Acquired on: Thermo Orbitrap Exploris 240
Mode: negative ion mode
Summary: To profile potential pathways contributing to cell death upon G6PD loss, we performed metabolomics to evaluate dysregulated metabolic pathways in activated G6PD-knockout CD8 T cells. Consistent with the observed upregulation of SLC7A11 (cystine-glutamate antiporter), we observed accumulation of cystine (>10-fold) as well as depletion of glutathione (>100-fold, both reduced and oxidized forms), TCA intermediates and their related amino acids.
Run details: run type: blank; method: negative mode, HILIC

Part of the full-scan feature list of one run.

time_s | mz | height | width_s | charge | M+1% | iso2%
435 | 112.986 | 2.6e5 | 30 | - | - | -
437 | 141.017 | 1.1e6 | 21 | 1 | 4 | -
438 | 100.986 | 2.0e5 | 9 | - | - | -
442 | 99.006 | 3.0e5 | 13 | - | - | -
444 | 181.009 | 2.3e5 | 30 | 1 | 3 | -
444 | 119.035 | 2.2e5 | 47 | 1 | 3 | -
448 | 141.017 | 8.0e5 | 29 | - | - | -
450 | 188.939 | 7.9e5 | 100 | - | - | -
450 | 228.932 | 3.9e5 | 30 | - | - | -
450 | 172.958 | 3.1e5 | 220 | - | - | -
450 | 100.986 | 2.1e5 | 11 | - | - | -
450 | 164.978 | 1.4e5 | 65 | - | - | -
452 | 94.981 | 5.9e5 | 23 | - | - | -
455 | 204.913 | 2.0e5 | 258 | - | - | -
459 | 89.024 | 2.3e5 | 21 | - | - | -
461 | 99.006 | 2.4e5 | 11 | - | - | -
461 | 144.975 | 1.8e5 | 32 | 1 | 2 | -
465 | 99.006 | 1.9e5 | 11 | - | - | -
465 | 100.986 | 1.9e5 | 33 | - | - | -
467 | 228.932 | 3.6e5 | 33 | - | - | -
467 | 91.004 | 2.4e5 | 9 | - | - | -
471 | 94.981 | 4.2e5 | 11 | - | - | -
471 | 112.986 | 3.8e5 | 11 | - | - | -
476 | 112.986 | 5.6e5 | 13 | - | - | -
476 | 89.024 | 2.8e5 | 17 | - | - | -
480 | 94.981 | 3.6e5 | 9 | - | - | -
482 | 91.004 | 8.2e5 | 15 | - | - | -
489 | 89.024 | 3.8e5 | 18 | - | - | -
491 | 91.004 | 9.8e5 | 11 | 1 | 2 | -
491 | 112.986 | 9.5e5 | 21 | - | - | -
491 | 294.904 | 2.3e5 | 379 | - | - | -
496 | 91.004 | 1.1e6 | 7 | 1 | 2 | 1
496 | 84.991 | 2.1e5 | 29 | - | - | -
498 | 190.955 | 3.6e5 | 27 | 1 | 2 | -
498 | 256.927 | 2.1e5 | 27 | 1 | 3 | -
498 | 334.896 | 1.3e5 | 189 | - | - | -
498 | 218.950 | 1.1e5 | 18 | - | - | -
500 | 91.004 | 1.1e6 | 12 | - | - | -
500 | 112.986 | 8.9e5 | 14 | 1 | 2 | -
500 | 89.024 | 4.2e5 | 18 | - | - | -
